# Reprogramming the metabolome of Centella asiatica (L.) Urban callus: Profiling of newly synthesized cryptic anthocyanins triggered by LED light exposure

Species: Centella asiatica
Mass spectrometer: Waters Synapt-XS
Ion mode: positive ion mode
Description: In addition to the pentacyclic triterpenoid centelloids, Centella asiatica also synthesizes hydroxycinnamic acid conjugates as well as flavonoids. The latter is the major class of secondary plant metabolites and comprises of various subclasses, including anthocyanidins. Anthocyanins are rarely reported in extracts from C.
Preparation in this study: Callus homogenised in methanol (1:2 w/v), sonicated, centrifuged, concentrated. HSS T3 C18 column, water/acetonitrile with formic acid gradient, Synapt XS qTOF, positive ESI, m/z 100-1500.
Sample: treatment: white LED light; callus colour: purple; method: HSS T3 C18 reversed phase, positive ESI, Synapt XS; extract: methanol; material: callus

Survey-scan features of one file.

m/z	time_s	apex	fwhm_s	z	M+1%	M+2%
211.160	475	8.7e3	2	1	10	2
448.217	475	2.9e3	3	1	16	-
453.172	475	2.5e3	3	1	21	-
165.104	475	1.1e3	2	-	-	-
252.191	475	8.8e2	3	1	21	-
455.155	476	8.8e2	3	-	-	-
446.200	480	2.5e3	3	-	-	-
451.156	480	1.3e3	3	1	23	-
387.137	480	1.1e3	3	1	20	-
163.088	480	1.7e3	3	1	16	-
446.141	480	1.1e3	3	-	-	-
424.157	481	2.7e3	3	-	-	-
426.230	483	8.2e2	3	-	-	-
374.173	484	1.3e3	3	-	-	-
276.148	484	1.5e4	2	1	11	4
431.186	484	1.8e3	3	-	-	-
446.201	485	2.4e3	3	-	-	-
373.140	485	1.4e3	3	-	-	-
451.157	485	2.1e3	2	1	18	12
368.183	485	1.5e3	3	1	20	-
211.161	491	2.5e4	3	1	11	1
252.191	491	1.8e3	3	1	16	-
346.166	492	1.6e3	3	1	17	-
388.154	494	1.3e3	3	-	-	-
393.110	494	1.5e3	2	1	23	-
286.178	499	8.2e2	3	-	-	-
245.148	499	9.4e3	2	1	18	2
243.133	501	1.1e4	2	1	16	-
459.218	501	1.1e3	3	-	-	-
261.144	501	6.0e3	2	1	16	-
215.134	501	1.7e3	3	-	-	-
469.152	502	8.5e2	2	1	24	11
464.196	503	1.1e3	3	-	-	-
505.210	505	1.0e3	3	1	27	-
415.157	505	1.6e3	3	-	-	-
417.206	506	1.9e3	2	1	19	-
359.159	506	1.4e3	2	-	-	-
231.069	506	8.6e2	3	-	-	-
354.203	506	2.6e3	2	1	18	6
412.249	506	9.1e2	3	1	27	-
377.212	506	8.0e2	2	-	-	-
163.088	507	1.9e3	3	1	14	-
464.195	508	3.8e3	3	1	28	-
469.152	508	3.0e3	3	1	21	-
387.137	512	2.1e3	2	1	21	-
325.133	513	8.3e2	3	-	-	-
204.121	513	4.2e3	3	1	11	-
528.270	516	1.0e3	2	-	-	-
533.226	516	2.0e3	2	1	26	-
359.159	521	2.9e4	3	1	11	2
245.149	521	1.3e4	2	1	16	1
375.134	521	1.4e3	3	1	17	12
286.178	521	9.1e2	2	1	26	-
354.204	521	2.4e4	3	1	13	3
479.141	521	4.2e3	2	1	15	4
497.153	521	3.1e3	2	1	17	-
319.163	522	2.7e3	3	1	16	-
437.235	522	1.5e3	3	-	-	-
461.128	522	1.2e3	2	1	23	9
231.068	522	6.6e3	3	1	9	-
459.220	522	3.1e3	3	1	23	7
249.080	522	1.8e3	3	-	-	-
290.109	522	1.5e3	3	1	23	-
499.161	523	3.1e3	3	1	27	8
517.174	523	1.9e3	3	1	30	-
556.319	525	1.4e3	2	-	-	-
429.207	527	1.4e3	3	1	19	-
386.259	527	1.1e3	2	1	21	-
424.250	527	1.0e3	2	-	-	-
459.217	529	9.9e2	3	-	-	-
387.138	529	2.1e3	3	1	23	-
555.159	530	1.8e3	3	-	-	-
550.202	530	2.0e3	3	1	28	-
480.279	530	1.1e3	2	1	33	-
480.285	530	1.4e3	3	1	27	10
354.203	531	5.7e3	2	1	16	3
359.159	531	6.3e3	2	-	-	-
231.068	532	2.0e3	2	-	-	-
181.100	533	1.2e4	2	1	11	-
451.157	533	5.9e3	2	1	20	5
429.173	533	4.3e3	2	1	19	6
446.200	533	2.0e3	3	-	-	-
476.213	536	2.7e3	2	1	19	8
211.114	536	7.3e3	2	1	13	-
481.170	536	5.2e3	3	1	20	-
388.190	538	3.7e3	2	1	17	-
393.147	538	1.5e3	2	1	26	-
358.178	539	1.2e3	3	-	-	-
403.189	540	1.4e3	3	-	-	-
257.152	544	1.0e3	2	1	19	-
369.125	545	9.1e2	2	-	-	-
549.204	545	1.8e3	3	1	27	-
436.252	545	4.0e3	4	1	20	5
163.052	548	1.7e3	3	-	-	-
620.209	548	8.6e2	4	1	37	16
603.182	549	1.6e3	3	-	-	-
441.207	550	5.1e3	3	1	16	5
313.130	550	1.4e3	3	1	21	-
489.272	551	1.6e3	3	-	-	-
403.188	554	1.1e3	2	1	18	-
